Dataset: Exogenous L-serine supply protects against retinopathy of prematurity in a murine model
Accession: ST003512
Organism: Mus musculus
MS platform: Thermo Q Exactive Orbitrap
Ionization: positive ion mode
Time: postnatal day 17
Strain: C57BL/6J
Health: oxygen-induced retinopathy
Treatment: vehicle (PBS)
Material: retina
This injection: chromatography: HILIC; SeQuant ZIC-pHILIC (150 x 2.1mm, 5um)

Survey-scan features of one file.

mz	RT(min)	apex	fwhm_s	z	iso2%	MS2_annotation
123.0298	4.48	4.7e5	5	-	-
123.0796	4.52	1.1e6	5	-	-
250.0925	4.52	9.1e5	25	-	-
123.0309	4.54	1.1e6	6	-	-
123.0797	4.56	1.6e6	10	-	-
123.0299	4.58	1.6e6	7	-	-
119.0604	4.61	1.0e6	18	1	-
96.0447	4.61	5.3e5	20	-	-
80.0499	4.63	2.2e6	18	1	-
124.0521	4.63	1.3e6	19	1	-
123.0550	4.65	1.9e8	19	1	-
151.0959	4.65	3.9e5	21	-	-
123.0801	4.71	1.6e6	14	-	-
123.0308	4.71	1.3e6	4	1	-
123.0299	4.77	1.1e6	6	-	-
127.0500	4.81	2.7e5	23	-	-
98.0715	4.85	5.2e5	7	-	-
233.9140	4.98	5.8e5	51	1	-
153.0653	5.04	8.1e5	18	1	-
235.9121	5.09	5.0e5	51	-	-
148.0422	5.11	2.9e5	28	1	4
98.0715	5.18	1.6e6	6	-	-
101.0712	5.18	1.4e6	6	-	-
112.0870	5.18	6.4e5	6	-	-
102.0664	5.18	6.4e5	10	-	-
140.0814	5.18	5.5e5	6	-	-
110.0714	5.18	4.1e5	6	-	-
114.0663	5.18	3.6e5	6	-	-
137.0818	5.18	3.4e5	6	-	-
87.0557	5.18	3.3e5	6	-	-
116.0819	5.18	3.2e5	7	-	-
128.0816	5.18	3.1e5	6	-	-
122.0713	5.18	3.1e5	6	-	-
99.0556	5.18	3.0e5	6	-	-
113.0710	5.18	2.9e5	6	-	-
126.0660	5.18	2.8e5	6	-	-
97.0764	5.18	2.8e5	6	-	-
260.1846	5.22	9.1e5	33	1	-
122.0811	5.36	6.0e5	61	-	-
239.9802	5.40	5.3e5	7	1	40
302.9163	5.45	1.0e6	24	1	51
113.0346	5.47	5.3e5	16	1	-
223.9489	5.54	2.2e6	13	1	44
165.0209	5.54	6.0e5	64	-	-
271.9520	5.56	8.2e5	13	1	39
189.0571	5.56	4.4e5	85	-	-
90.0375	5.60	5.5e5	17	1	3
146.0266	5.73	1.0e6	22	1	3
191.0478	5.75	1.5e7	18	1	4	C6H11N2O3S+
192.9848	5.80	1.4e6	12	1	39
239.9802	5.80	8.4e5	12	1	35
100.0218	5.80	3.1e5	21	-	-
92.0372	5.82	4.0e5	190	-	-
88.0219	5.84	4.5e6	35	-	-
171.1487	5.84	4.5e5	20	1	-
136.0226	5.86	2.6e5	6	-	-
74.0969	5.89	1.0e6	48	-	-
98.0715	5.89	4.9e5	5	-	-
73.0766	5.89	3.3e5	5	-	-
101.0712	5.89	3.0e5	5	-	-
91.0257	5.91	5.4e5	22	-	-
134.0268	5.93	7.7e6	23	-	-
119.0352	5.95	7.2e5	8	-	-
268.1839	5.97	1.3e6	8	1	-
268.0253	5.97	1.1e6	11	1	-
136.0907	5.97	3.5e5	7	-	-
138.0338	5.99	1.2e6	23	-	-
124.0868	5.99	3.8e5	143	-	-
268.1029	6.04	2.1e8	23	-	-
136.0614	6.04	4.3e7	23	-	-
269.1009	6.04	2.8e6	21	1	6
270.1072	6.04	1.3e6	21	1	-
137.0585	6.04	6.7e5	18	1	-
135.0302	6.04	2.8e5	23	-	-
136.0896	6.08	3.8e5	14	-	-
269.1060	6.10	2.4e7	23	1	-
137.0648	6.10	2.2e6	23	-	-
388.1271	6.10	2.8e5	21	1	-
246.1693	6.12	1.4e7	23	1	1
119.0352	6.12	7.8e5	15	1	-
139.0499	6.12	3.0e5	19	-	-
268.1811	6.14	1.1e6	20	-	-
121.0396	6.16	5.9e5	17	1	-
74.0969	6.18	8.9e5	87	1	-
180.0320	6.28	4.8e5	17	-	-
235.9122	6.37	5.1e5	110	-	-
189.0571	6.37	3.9e5	87	-	-
92.0373	6.37	3.8e5	316	-	-
192.0141	6.37	2.7e5	17	1	-
220.1172	6.58	1.3e7	23	1	1	pantothenic acid, C9H17NO5 [M+H]+
242.0990	6.58	2.4e6	21	1	1
202.1067	6.58	5.9e5	23	-	-
137.0585	6.58	3.2e5	16	1	-
130.1315	6.58	3.1e5	5	-	-
130.1853	6.58	2.8e5	7	1	-
184.0962	6.58	2.7e5	23	1	-
130.1588	6.62	3.4e7	19	1	-
131.1621	6.62	3.0e6	18	1	-
130.1317	6.69	3.0e5	9	1	-
137.0455	6.69	2.8e5	17	-	-
113.0346	6.71	2.9e6	15	1	1
166.0718	6.73	1.7e6	15	1	-
267.0578	6.73	3.3e5	17	1	-
233.9140	6.75	5.8e5	109	-	-
126.0661	6.75	3.4e5	18	1	-
150.0545	6.86	3.3e5	17	1	-
137.0160	6.99	5.2e5	5	-	-
137.0171	7.05	7.7e5	5	-	-
182.1031	7.07	2.7e5	16	1	-
232.1535	7.10	2.5e7	20	1	-	C11H22NO4+
159.0272	7.10	6.9e6	18	1	-
295.0652	7.10	1.2e6	15	1	-
273.0833	7.10	6.9e5	11	1	-
85.0288	7.10	2.7e5	20	-	-
137.0453	7.12	1.3e8	17	1	-
114.0662	7.12	1.9e7	16	1	-
110.0350	7.12	6.4e5	15	1	-
250.1037	7.12	3.9e5	10	1	-
138.0425	7.16	1.8e6	17	1	-
175.0011	7.16	7.6e5	18	-	-
119.0352	7.16	5.8e5	17	1	-
137.0743	7.18	1.2e6	16	-	-
150.1120	7.18	1.0e6	13	1	-
137.0173	7.18	7.7e5	7	1	-
302.1237	7.25	2.2e6	9	1	-
114.0913	7.25	6.1e5	15	-	-
312.1508	7.25	4.8e5	10	1	-
120.0574	7.28	2.7e5	5	1	5
276.1796	7.30	5.8e5	17	1	-
120.0807	7.34	3.5e7	17	1	-	C8H10N+
166.0857	7.34	3.4e7	16	1	-
118.0652	7.34	1.6e6	17	1	-
149.0593	7.34	3.9e5	16	1	-
176.1128	7.36	1.0e7	17	1	-
129.1044	7.36	9.3e6	17	-	-
103.0544	7.36	4.2e6	17	1	-
168.0683	7.36	6.1e5	85	-	-
131.0489	7.36	3.9e5	16	1	-
91.0546	7.36	3.9e5	17	-	-
111.0812	7.38	1.0e6	15	-	-
175.1096	7.38	7.8e5	15	-	-
128.1012	7.38	7.2e5	15	-	-
120.1045	7.38	3.3e5	14	1	-
166.1246	7.38	2.7e5	15	-	-
124.0852	7.38	2.6e5	15	-	-
166.0474	7.40	2.6e5	9	1	-
219.0967	7.48	1.1e6	15	1	2	C8H15N2O5+
114.0914	7.48	6.2e5	133	-	-
122.0811	7.50	1.4e6	62	-	-
241.0785	7.50	5.2e5	14	1	-
104.0708	7.53	3.9e5	76	1	-
112.0506	7.57	3.8e6	15	1	-
291.0688	7.59	3.3e6	9	1	1
130.0497	7.59	2.4e6	9	1	-
84.0448	7.59	5.2e5	9	1	-
228.0970	7.59	3.0e5	14	1	-
559.1495	7.62	1.5e6	10	1	-
137.0745	7.66	5.6e5	25	-	-
121.0720	7.72	2.8e5	12	-	-
137.0738	7.74	8.2e5	8	1	-
537.1674	7.79	4.3e6	17	1	3
137.0453	7.83	1.0e8	22	1	-
269.0869	7.83	1.3e7	21	1	1
138.0425	7.83	1.5e6	21	1	-
119.0352	7.83	5.7e5	21	1	-
110.0350	7.85	7.6e5	21	1	-
137.0168	7.89	7.3e5	5	1	-
291.0689	7.96	3.5e6	28	1	1
307.0428	7.96	1.2e6	29	1	6
141.0654	8.01	7.1e5	18	1	-
132.1017	8.05	1.9e7	15	1	-
86.0968	8.05	8.3e6	15	1	-
92.1106	8.05	2.6e6	15	-	-
112.0506	8.05	7.7e5	18	-	-
139.1186	8.07	5.8e6	15	1	-
189.0863	8.11	1.3e6	17	-	-	C7H13N2O4+
138.0545	8.16	2.9e5	14	1	-
122.0811	8.22	1.1e6	50	-	-
233.9139	8.22	5.9e5	50	-	-
235.9121	8.22	5.0e5	49	1	-
218.1379	8.27	1.5e7	15	1	1
85.0289	8.27	2.7e5	16	1	-
473.1768	8.29	2.8e5	12	1	-
144.9818	8.31	5.1e6	53	1	46
188.0699	8.39	1.9e7	15	1	1
205.0964	8.39	1.1e7	15	1	1	Tryptophan, C11H12N2O2 [M+H]+
146.0596	8.39	1.6e6	15	1	-
118.0651	8.39	1.1e6	15	1	-
144.0805	8.39	8.3e5	15	-	-
159.0913	8.39	6.3e5	14	1	-
227.0782	8.39	5.9e5	14	1	-
132.0806	8.39	4.2e5	15	1	-
170.0595	8.39	2.8e5	15	1	-
162.1137	8.39	2.7e5	12	1	-
84.0448	8.43	5.7e6	15	1	-
162.0755	8.45	3.7e7	15	1	1
130.0496	8.45	7.3e6	15	1	-
116.0706	8.45	3.4e6	15	1	-
145.0491	8.45	2.3e6	15	1	1
356.1452	8.52	4.1e5	10	1	-
152.0905	8.54	3.6e5	12	1	-
132.1016	8.56	1.0e7	16	1	-
86.0968	8.56	6.9e6	14	1	-
139.1187	8.56	6.3e6	14	-	-
92.1106	8.56	4.3e6	14	-	-
152.0561	8.58	4.7e7	14	1	-
174.0380	8.58	4.0e6	16	1	-
153.0533	8.58	7.9e5	14	1	-
190.0118	8.58	6.5e5	16	1	8
627.1858	8.58	4.3e5	10	1	-
303.1050	8.58	3.0e5	10	1	-
135.0298	8.60	9.2e5	14	1	-
325.0869	8.60	8.9e5	13	1	-
110.0350	8.60	3.2e5	14	1	-
153.0402	8.65	2.8e5	16	-	-
150.0580	8.67	2.6e7	13	1	-
133.0315	8.67	1.1e7	13	1	4
104.0530	8.67	3.1e6	13	1	3
158.0675	8.67	3.6e5	12	-	-
87.0267	8.67	3.5e5	11	1	5
152.0893	8.67	3.4e5	11	-	-
156.0716	8.69	9.2e6	12	-	-
138.0482	8.69	3.5e6	12	-	-
109.0634	8.69	9.6e5	12	-	-
395.1411	8.69	5.4e5	8	1	-
102.0552	8.69	4.8e5	12	1	-
155.0683	8.69	3.7e5	11	-	-
141.1383	8.73	3.6e5	16	1	-
74.0969	8.76	1.8e6	6	-	-
124.0868	8.76	4.7e5	26	1	-
73.0766	8.76	3.4e5	7	-	-
158.1170	8.78	1.3e6	15	1	-
487.1770	8.81	1.8e6	10	1	2
266.0737	8.81	6.8e5	10	1	-
112.0506	8.83	1.6e7	15	1	-
139.0498	8.83	4.7e6	8	1	-
121.0396	8.83	2.7e5	8	-	-
244.0919	8.85	4.1e6	14	1	1
229.1539	8.85	7.6e5	15	1	-
241.1538	8.94	1.4e6	18	1	-
120.0111	8.94	3.1e5	36	-	-
189.0571	8.97	6.8e5	39	1	3
141.0655	8.99	2.8e6	10	1	-
123.0552	8.99	1.4e6	10	1	-
165.0209	8.99	8.9e5	36	1	3
152.0219	8.99	3.1e5	6	-	-
152.0905	9.01	4.2e5	5	-	-
262.1640	9.03	2.0e6	13	1	-	CAR 5:0;O, C12H23NO5 [M+H]+
166.0719	9.03	5.0e5	11	1	-
152.0907	9.05	4.9e5	13	-	-
84.0812	9.08	2.7e5	14	-	-
279.1001	9.10	7.8e5	9	1	4
567.1894	9.12	1.2e6	13	1	4
152.0562	9.14	6.3e7	18	1	-
284.0978	9.14	3.4e7	18	1	1	C10H14N5O5+
135.0299	9.14	2.3e6	17	1	-
153.0533	9.14	1.1e6	18	1	-
291.1175	9.14	6.2e5	9	1	-
110.0350	9.14	5.2e5	18	-	-
133.0606	9.14	3.6e5	9	-	-
153.0402	9.16	5.3e5	18	1	-
285.0955	9.16	4.2e5	17	1	8
115.0502	9.16	3.0e5	9	-	-
168.0684	9.18	7.4e5	98	-	-
589.1713	9.25	2.7e5	21	1	5
144.1016	9.27	4.4e6	21	1	-
306.0798	9.29	1.6e6	29	1	-
322.0537	9.31	5.0e5	34	-	-
132.1017	9.31	3.3e5	22	-	-
187.1071	9.31	3.2e5	12	-	-
130.0861	9.34	1.7e6	14	1	-	C6H12NO2+
84.0812	9.34	5.6e5	16	-	-
334.1386	9.36	2.9e5	12	1	-
204.1733	9.42	1.0e6	13	-	-
118.0625	9.42	5.6e5	5	-	-
118.1088	9.42	4.1e5	5	-	-
118.1095	9.44	8.6e5	5	-	-
118.0637	9.44	7.8e5	7	-	-
204.0699	9.47	2.7e6	14	-	-
85.0288	9.51	7.6e6	15	1	-
145.0491	9.51	7.7e5	14	-	-
204.1222	9.54	3.6e8	15	1	1	C9H18NO4+
205.1198	9.54	1.2e6	15	-	-
119.0832	9.54	5.5e5	14	-	-
127.0500	9.54	4.8e5	10	-	-
118.0862	9.56	1.9e8	14	1	-
247.0568	9.56	6.4e5	8	-	-
321.2011	9.56	3.3e5	10	-	-
269.0388	9.58	3.5e5	8	-	-
126.0661	9.58	2.7e5	14	-	-
148.0964	9.61	5.4e5	14	-	-
206.0473	9.61	2.7e5	9	-	-
249.0531	9.63	3.0e5	8	-	-
204.1769	9.67	3.9e5	4	-	-
118.1088	9.69	3.1e5	7	-	-
248.1483	9.75	9.6e6	13	1	1	CAR 4:0;O, C11H21NO5 [M+H]+
138.0834	9.75	6.2e5	7	1	-
138.0249	9.75	6.1e5	9	-	-
149.0229	9.75	3.9e5	9	-	-
138.0545	9.80	7.2e7	13	1	-	C7H8NO2+
94.0655	9.80	3.4e5	13	1	-
72.0813	9.82	1.4e7	13	1	-
282.1186	9.82	6.6e6	12	1	-
150.0770	9.82	1.1e6	12	1	-
124.0999	9.84	4.9e6	13	-	-
77.0917	9.84	3.6e6	14	-	-
182.0806	9.92	2.8e7	15	1	-	C9H12NO3+
136.0754	9.92	1.2e7	15	1	-
165.0541	9.92	8.5e6	15	1	-
123.0440	9.92	5.5e6	15	1	-
119.0491	9.92	3.2e6	15	1	-
91.0546	9.92	2.9e6	15	1	-
147.0436	9.92	2.6e6	14	1	-
95.0495	9.92	1.5e6	14	1	-
118.0653	9.92	9.4e5	14	1	-
156.0738	9.92	3.3e5	10	-	-
192.1077	9.94	5.9e6	14	-	-
145.0992	9.94	2.0e6	14	-	-
174.0843	9.94	1.4e6	14	-	-
130.0674	9.94	8.5e5	14	-	-
127.0759	9.94	4.4e5	14	-	-
121.0648	9.94	3.6e5	15	-	-
191.1044	9.94	3.4e5	14	-	-
98.0780	9.94	3.2e5	14	-	-
245.1600	10.02	7.9e5	12	1	-
168.0684	10.02	6.5e5	68	-	-
144.9817	10.07	5.7e6	130	1	46
198.0424	10.07	1.3e6	8	1	4
173.0916	10.07	6.3e5	9	1	-
152.0372	10.07	5.0e5	8	1	3
220.0242	10.07	2.9e5	9	1	5
233.9140	10.09	5.0e5	79	1	87
148.0600	10.09	4.7e5	37	1	-
177.0388	10.09	2.7e5	8	-	-
130.0860	10.11	2.2e7	12	1	-
84.0812	10.11	5.6e6	12	1	-
314.0836	10.11	3.2e5	8	1	-
274.0911	10.11	3.1e5	8	1	-
104.0708	10.22	1.0e7	13	1	-
249.0531	10.27	6.6e5	8	1	4
311.1226	10.29	3.5e5	8	1	-
130.0497	10.31	1.0e6	8	1	-
190.0704	10.31	7.8e5	7	1	2
212.0522	10.31	7.4e5	8	1	-
84.0449	10.31	3.2e5	8	1	-
146.0267	10.34	9.3e5	11	1	3
192.0319	10.36	1.9e6	11	1	3
189.0864	10.36	2.9e5	11	1	-
385.1274	10.43	1.3e6	14	1	-
158.0919	10.47	6.3e5	11	1	-
176.0547	10.53	1.2e7	9	1	1
198.0365	10.53	8.1e6	9	1	1
134.0445	10.53	6.9e6	9	1	1
158.0443	10.53	5.1e6	9	1	1
88.0397	10.53	2.6e6	9	1	-
130.0497	10.53	1.2e6	9	1	-
116.0342	10.53	5.2e5	9	1	-
74.0242	10.53	2.9e5	9	-	-
189.1227	10.55	1.4e6	11	1	-
384.1136	10.55	1.0e6	10	1	-
165.0209	10.59	5.1e5	39	-	-
608.0873	10.68	5.6e5	13	1	6
116.0472	10.68	4.2e5	6	-	-
204.0859	10.68	3.8e5	14	1	-
116.0929	10.72	1.2e6	6	1	-
116.0704	10.79	1.4e8	13	1	-
122.0842	10.79	2.6e7	12	-	-
70.0656	10.79	2.2e7	13	1	-
75.0760	10.79	3.5e6	13	-	-
71.0690	10.79	9.8e5	12	-	-
121.0810	10.79	8.2e5	13	-	-
117.0676	10.79	4.3e5	15	1	-
116.0476	10.84	1.3e6	13	1	-
146.0807	10.92	1.2e6	11	1	-
124.0868	10.92	4.9e5	46	1	-
308.0899	10.95	2.1e6	15	1	3
166.0527	10.95	1.2e6	11	1	3
170.0918	10.95	1.0e6	37	-	-
664.1145	11.01	1.6e6	12	1	4
332.5605	11.01	1.4e6	12	1	-
104.0708	11.01	9.5e5	14	1	-
160.0963	11.01	4.7e5	16	1	-
132.0652	11.01	3.5e5	11	1	-
333.0623	11.01	2.7e5	12	2	-
123.0551	11.04	1.1e6	15	1	-
168.0683	11.06	5.0e5	62	-	-
175.1071	11.08	4.2e6	12	1	1
130.0860	11.08	5.5e5	12	1	-
143.0811	11.13	1.1e7	12	1	-
263.0727	11.15	3.0e5	12	1	-
176.1275	11.15	2.8e5	11	1	-
219.0967	11.20	2.2e6	9	1	1
125.9955	11.26	1.1e6	6	-	-
126.0472	11.29	1.5e6	7	-	-
129.0656	11.29	1.5e6	10	1	-
148.0265	11.29	4.4e5	6	-	-
84.0448	11.32	2.1e7	17	1	-
251.0356	11.32	1.2e7	20	1	8
626.0793	11.32	1.8e6	18	1	18
523.1032	11.32	1.6e6	14	1	12
